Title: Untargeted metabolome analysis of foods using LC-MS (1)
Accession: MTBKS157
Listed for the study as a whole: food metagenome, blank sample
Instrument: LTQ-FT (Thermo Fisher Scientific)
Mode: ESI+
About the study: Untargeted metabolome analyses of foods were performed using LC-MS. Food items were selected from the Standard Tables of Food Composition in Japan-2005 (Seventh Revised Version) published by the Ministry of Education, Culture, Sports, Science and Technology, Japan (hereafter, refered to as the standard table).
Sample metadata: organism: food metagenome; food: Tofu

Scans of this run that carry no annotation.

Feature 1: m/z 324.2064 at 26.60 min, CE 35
212.0369=4
268.1193=100

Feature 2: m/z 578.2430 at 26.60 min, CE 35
275.1340=23
293.0963=2
306.9442=8
323.1832=4
377.1175=17
395.1125=100
413.0566=79
458.8681=4
465.2722=2
502.9271=4
558.2601=2
560.2262=8
565.3221=14
568.9734=3

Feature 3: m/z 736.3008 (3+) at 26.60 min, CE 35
789.1020=23
853.3104=13
917.6757=7
982.4249=18
983.2575=6
1911.5453=5
1953.5250=26
1961.8845=9
1971.6620=12
1979.4535=20
1990.9163=12
1994.2972=12
1998.5079=100
1999.7551=28

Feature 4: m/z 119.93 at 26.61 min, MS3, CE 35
93.2491=28
103.0483=100

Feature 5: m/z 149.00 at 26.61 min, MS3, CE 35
130.9370=100

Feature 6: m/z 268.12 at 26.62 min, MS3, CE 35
212.1200=100
225.2802=2
252.1916=8

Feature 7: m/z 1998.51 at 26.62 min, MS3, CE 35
1898.6638=23
1909.3145=27
1940.1406=80
1947.2019=42
1950.8386=36
1959.2278=35
1963.0647=54
1966.9285=38
1976.8669=26
1982.5862=99
1986.4839=27
1988.7415=50
1991.7939=100
1993.6899=31

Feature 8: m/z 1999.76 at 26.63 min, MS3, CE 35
1819.6033=6
1827.1887=33
1843.7717=13
1896.2822=13
1919.8071=6
1952.5613=11
1954.9104=10
1957.1829=15
1960.6223=11
1973.1343=100
1985.7190=11
1991.6260=6
1993.2227=9
1996.6023=20

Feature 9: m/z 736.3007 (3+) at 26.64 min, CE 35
789.0385=100
789.7308=68
853.1801=39
917.8506=31
982.1440=51
1913.0682=73
1924.9147=67
1942.0687=29
1945.4271=51
1948.2410=36
1949.7719=40
1955.1858=24
1965.5432=28
1992.4855=87

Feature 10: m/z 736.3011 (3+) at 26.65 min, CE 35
789.2260=100
853.0053=27
917.5051=19
982.2714=54
1910.1964=42
1945.4906=20
1947.6960=21
1957.7039=44
1962.6093=23
1972.7137=23
1977.0046=46
1981.3390=34
1988.7551=76
1999.5940=28

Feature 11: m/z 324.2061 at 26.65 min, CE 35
212.0595=3
268.1608=100

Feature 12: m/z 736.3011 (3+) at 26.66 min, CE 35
789.1848=100
790.0596=32
853.1953=20
917.5729=28
918.3858=24
982.2735=46
1839.9026=16
1890.3684=16
1944.2380=22
1947.0330=21
1960.4088=15
1973.3595=63
1993.9733=26
1997.3210=39

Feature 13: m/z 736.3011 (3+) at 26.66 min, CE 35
724.9548=27
789.3131=100
790.1401=44
853.3492=27
917.9162=26
982.4509=52
983.2689=34
1955.9851=50
1967.6086=30
1968.5182=67
1976.5631=22
1986.5105=89
1995.7365=22
1999.4133=24

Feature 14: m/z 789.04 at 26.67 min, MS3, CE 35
617.0281=18
672.5901=31
674.9288=14
676.4761=12
679.8819=11
727.9742=13
732.5042=14
736.5948=100
740.8062=24
745.7383=64
756.6002=13
767.4464=11
771.2888=30
780.0179=25

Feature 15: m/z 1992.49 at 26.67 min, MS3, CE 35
1882.9292=7
1901.5271=14
1904.6926=10
1922.5273=18
1946.9333=30
1948.2947=14
1950.1016=8
1956.8704=11
1958.0820=11
1965.0217=57
1969.7214=8
1971.3398=100
1974.3867=32
1981.2727=9

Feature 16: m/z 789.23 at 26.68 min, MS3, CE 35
676.5267=22
680.9517=33
725.3743=34
728.2174=28
732.4462=25
736.3896=34
737.0322=22
745.6326=40
757.8443=21
766.8071=25
771.3032=100
771.9698=20
779.8583=37
780.5901=85

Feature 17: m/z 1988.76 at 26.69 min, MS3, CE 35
1861.6670=10
1903.2620=7
1936.4216=6
1941.6719=5
1958.4895=8
1968.9597=10
1969.6787=25
1970.4788=8
1972.1462=7
1975.5439=59
1976.9377=56
1981.8374=100
1982.4661=6
1986.7256=7

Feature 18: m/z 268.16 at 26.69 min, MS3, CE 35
183.4601=1
212.0624=100
252.1479=5

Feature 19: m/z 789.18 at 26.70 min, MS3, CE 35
390.3320=16
394.5052=12
460.1970=14
579.4077=16
672.6867=55
676.4384=41
681.6282=33
710.4424=25
711.6728=13
727.8220=22
771.5067=27
772.5619=29
775.6777=12
780.0643=100

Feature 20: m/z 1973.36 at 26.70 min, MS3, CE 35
1881.5874=18
1890.3083=87
1909.2820=48
1915.1350=20
1927.6257=23
1934.8308=31
1939.1199=32
1943.4207=53
1944.5952=19
1947.2810=61
1949.1553=32
1953.1470=49
1963.7356=100
1970.5212=45

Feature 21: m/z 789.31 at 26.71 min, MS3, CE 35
677.2589=14
722.8039=15
725.2088=30
728.5339=11
732.4554=31
737.1453=37
758.5377=18
762.7842=19
763.4142=13
767.9635=22
771.3747=38
772.3351=61
780.2672=100
781.0496=15

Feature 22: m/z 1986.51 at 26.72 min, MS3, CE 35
1842.8972=7
1894.6238=4
1904.8074=6
1914.9910=5
1925.8403=5
1932.5015=4
1936.8337=5
1956.3787=5
1957.8511=5
1958.7166=10
1961.4724=5
1976.9377=5
1978.2644=6
1982.3855=100

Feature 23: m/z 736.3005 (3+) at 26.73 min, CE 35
724.7287=21
788.9402=100
789.6317=87
844.5488=27
853.0621=37
917.8098=46
982.1685=87
1934.0507=20
1952.6456=64
1966.8738=47
1969.9218=47
1971.9354=41
1978.5048=84
1980.5193=21

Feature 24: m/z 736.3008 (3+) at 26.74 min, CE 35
789.1483=100
844.4691=13
852.9370=32
917.6333=33
973.3013=12
982.2028=54
1919.4266=34
1978.1786=27
1980.7587=14
1985.1200=17
1986.3107=12
1990.8518=27
1991.7665=19
1992.8191=25

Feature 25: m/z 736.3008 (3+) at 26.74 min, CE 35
788.8956=64
789.5118=50
853.2191=20
917.7404=27
982.2321=25
1889.3884=25
1915.1467=25
1948.0906=23
1970.7943=73
1978.8033=42
1981.4930=100
1988.2675=17
1991.3718=91
1998.2018=29

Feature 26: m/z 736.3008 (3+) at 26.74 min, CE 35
789.4620=100
982.4290=36
1885.3304=26
1942.3998=17
1951.7640=70
1964.7795=19
1967.5304=53
1971.1200=28
1981.2999=46
1982.4362=53
1983.5369=30
1984.6232=38
1987.8562=78
1989.4388=47

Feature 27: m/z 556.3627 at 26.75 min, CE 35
166.1628=10
260.9362=7
357.1232=27
367.9606=9
373.1016=8
390.8390=66
467.1364=6
469.7769=21
501.4958=23
535.6457=63
538.2094=100
544.2411=8
544.9241=41
548.9099=10

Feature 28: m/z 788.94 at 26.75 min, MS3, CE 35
672.3111=12
676.5458=21
717.2234=11
725.3889=13
728.1772=13
730.9700=18
731.9156=25
736.7658=44
739.4930=12
740.2955=13
740.9896=12
758.1370=21
771.5381=100
780.1926=79

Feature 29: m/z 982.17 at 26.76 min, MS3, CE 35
767.5427=9
771.1791=15
780.8853=13
789.1697=100
844.4664=12
864.9840=18
929.9109=18
938.9576=10
951.7059=13
960.0686=8
964.0623=22
965.0004=38
972.9663=66
973.6312=14

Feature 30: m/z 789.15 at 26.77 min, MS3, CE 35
361.2982=4
518.3138=6
660.2488=10
676.3117=5
677.0765=6
724.8991=9
729.5386=5
736.7064=22
741.0359=20
746.0999=7
748.7993=6
757.9956=10
771.6085=100
780.5075=52

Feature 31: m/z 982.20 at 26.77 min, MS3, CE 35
327.1962=16
736.5856=34
783.3828=20
789.3036=100
836.0276=22
844.2534=29
845.1412=20
849.0449=19
856.6532=30
864.9142=18
954.9574=26
955.5809=31
964.0439=89
973.2576=32

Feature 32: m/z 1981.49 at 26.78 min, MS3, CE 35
1904.8958=16
1910.5317=10
1926.3621=12
1927.2429=21
1928.5601=13
1933.1399=10
1940.6028=8
1945.0894=15
1946.7429=29
1959.1982=100
1963.8662=11
1965.2566=46
1976.9358=67
1978.9758=20

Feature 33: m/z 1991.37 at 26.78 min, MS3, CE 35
1869.9998=65
1874.0859=19
1886.2659=22
1895.0559=63
1904.0454=25
1909.0833=56
1952.6536=15
1953.7473=20
1968.2097=21
1971.9229=27
1975.9431=27
1984.7817=19
1986.1038=88
1987.3342=100

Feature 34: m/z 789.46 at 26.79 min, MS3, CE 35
661.5192=16
672.2071=29
677.1235=17
681.5269=18
716.2775=17
725.5364=34
728.0327=17
731.7174=19
746.0759=38
758.2436=21
763.4753=22
766.3699=19
771.6243=100
780.7080=90

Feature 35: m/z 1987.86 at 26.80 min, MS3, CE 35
1847.7144=23
1856.9419=17
1910.6272=17
1927.2014=38
1939.2842=32
1941.3730=12
1950.6453=51
1958.6965=11
1965.7856=100
1967.3206=15
1971.1956=13
1974.7991=29
1975.6013=18
1979.5894=16

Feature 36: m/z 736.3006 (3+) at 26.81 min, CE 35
789.1455=83
853.2113=30
917.5541=16
982.2272=52
1900.1696=19
1913.5406=24
1933.9783=16
1938.8966=41
1941.7479=19
1948.8046=17
1977.6871=19
1983.5281=100
1984.6173=15
1992.2340=30

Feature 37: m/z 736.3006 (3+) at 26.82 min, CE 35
725.0734=34
788.9847=100
789.6418=81
853.3121=50
917.6768=50
918.6430=25
982.1961=64
983.1943=25
1879.9211=34
1955.2614=48
1958.8074=57
1961.1991=34
1979.2328=24
1999.2487=53

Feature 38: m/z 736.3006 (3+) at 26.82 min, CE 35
676.5954=14
725.0766=32
789.3474=100
790.1736=53
853.5113=50
918.0565=37
982.6977=72
983.6804=15
1905.9250=15
1960.5284=37
1965.9802=23
1970.9039=14
1979.5042=17
1988.2736=13

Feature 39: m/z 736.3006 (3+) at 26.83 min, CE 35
790.0593=13
982.9424=10
1835.9821=29
1851.8020=10
1868.9005=19
1910.9200=16
1929.0261=14
1937.2263=10
1940.3180=26
1942.2424=14
1950.3724=9
1952.1447=100
1973.1931=30
1988.4484=9

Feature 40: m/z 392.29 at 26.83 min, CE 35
148.9553=100
150.0062=69
167.0853=23
174.0981=10
226.9879=38
245.2070=10
279.0247=36
280.2458=100
329.2903=8
331.1077=21
347.3167=8
348.0968=8
375.1237=19
383.3452=24

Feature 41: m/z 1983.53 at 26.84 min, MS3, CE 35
1814.3708=46
1900.1492=23
1907.6936=18
1910.6414=20
1916.4333=18
1928.9373=17
1942.4885=20
1953.6189=29
1955.5837=100
1958.0994=53
1964.7209=26
1966.1099=80
1969.4062=21
1978.6677=75

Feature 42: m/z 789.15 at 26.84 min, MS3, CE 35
628.5712=19
680.9197=17
681.5345=21
703.0858=20
716.7384=26
719.0242=17
724.9984=28
731.7656=23
736.8052=47
745.8843=25
758.2701=39
759.4921=20
771.3309=45
780.1229=100

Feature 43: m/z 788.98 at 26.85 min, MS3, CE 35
672.2120=25
676.5476=32
681.1418=34
716.1414=19
722.7809=20
725.0891=41
731.3956=20
736.6570=51
758.0880=32
771.3172=81
771.9203=68
772.5230=31
774.7328=21
780.2177=100

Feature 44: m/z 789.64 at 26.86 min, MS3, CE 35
600.6408=17
676.6405=16
680.9459=19
710.9031=15
714.1296=15
715.7025=15
723.3224=14
724.8293=17
736.8090=40
740.5668=34
771.1197=47
772.1599=100
780.1447=54
781.2100=28

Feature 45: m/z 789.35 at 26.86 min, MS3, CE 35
494.4975=59
650.0006=36
657.4413=58
664.8422=69
710.4017=38
716.0726=42
731.7148=72
732.5341=33
745.8231=68
762.8632=61
772.4796=66
775.3854=32
780.2606=57
781.1002=100

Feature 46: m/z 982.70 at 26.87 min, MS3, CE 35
714.1558=38
725.2670=38
789.6243=39
822.6674=36
851.4587=31
857.1239=43
858.7412=62
909.5488=100
930.2886=28
950.9825=55
956.1703=38
960.4365=38
964.9558=44
973.6790=92

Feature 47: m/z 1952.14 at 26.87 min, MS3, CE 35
1763.7600=31
1796.4231=36
1810.1934=18
1887.6333=16
1888.3120=16
1909.9319=18
1913.4238=37
1917.3894=20
1919.8181=26
1927.6462=64
1933.9529=18
1938.1162=100
1939.5994=50
1946.7483=31

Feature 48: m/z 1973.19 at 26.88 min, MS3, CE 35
1871.4419=12
1887.9143=100
1894.7693=28
1896.2771=17
1931.9626=34
1937.6970=38
1938.3716=27
1939.4006=14
1940.6228=14
1953.1721=28
1956.5864=18
1963.1584=20
1965.9016=30
1967.2690=25

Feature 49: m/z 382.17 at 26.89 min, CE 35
220.0912=100
235.0826=3
253.1397=14
301.8125=5
338.3569=2
340.9848=5
360.2611=4
364.1491=2
365.1033=2

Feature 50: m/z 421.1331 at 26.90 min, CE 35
126.9175=19
218.9263=5
224.2412=9
258.9311=5
289.0173=100
300.8413=7
323.1540=8
325.1826=15
367.0177=15
378.3017=8
383.1586=5
385.2420=10
403.0811=29
412.2755=6

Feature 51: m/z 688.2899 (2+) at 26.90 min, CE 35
551.5235=21
601.5106=25
606.5677=27
609.0491=19
635.3427=21
657.0961=22
662.1299=54
665.4335=21
666.0922=38
670.9124=35
679.3854=100
902.5489=28
1031.4120=22
1247.6390=20

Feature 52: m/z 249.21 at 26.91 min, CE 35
116.9460=7
122.9559=1
132.9722=1
172.9630=100
185.0364=2
202.0537=2
204.1598=4
208.8651=5
221.1236=1
230.9940=5
234.8190=2

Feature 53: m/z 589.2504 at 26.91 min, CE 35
240.2607=20
253.0641=24
319.3362=21
328.9916=19
367.0543=31
373.1909=27
397.0962=29
409.2124=100
427.1111=29
428.4637=22
463.2889=24
506.8072=53
544.4432=77
571.3564=28

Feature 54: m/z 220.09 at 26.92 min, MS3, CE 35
89.8732=17
115.7864=3
184.1237=22
202.0093=100

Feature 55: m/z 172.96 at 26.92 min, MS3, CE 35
59.0680=12
116.1719=19
116.8835=100

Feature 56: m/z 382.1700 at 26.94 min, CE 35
184.0938=2
201.9328=2
220.0823=100
235.2364=2
238.2099=1
303.2209=1
319.0983=1
322.3386=1
364.0846=5

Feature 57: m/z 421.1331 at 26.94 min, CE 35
127.0865=7
242.2808=6
259.2608=5
288.9765=100
333.0194=3
338.1127=2
384.9999=9
403.0930=21
411.7215=17

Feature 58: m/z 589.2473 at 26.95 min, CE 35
373.1727=25
406.3969=22
409.2410=100
415.2128=65
423.1572=60
427.3837=26
470.7089=36
545.2791=33
566.4243=40
569.3050=53
571.3156=61
572.5971=61
577.0406=54
582.5173=73

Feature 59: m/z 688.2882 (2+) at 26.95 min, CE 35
484.3840=30
550.4955=21
606.3531=21
607.4669=21
615.4418=18
622.7109=41
624.6277=37
628.8283=66
652.2818=26
670.7101=32
674.6565=34
679.5176=100
680.2799=68
1133.6624=23

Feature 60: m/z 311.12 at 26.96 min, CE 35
123.1598=2
135.9955=10
164.9883=17
182.0550=100
202.0561=2
293.1245=6
294.1566=14
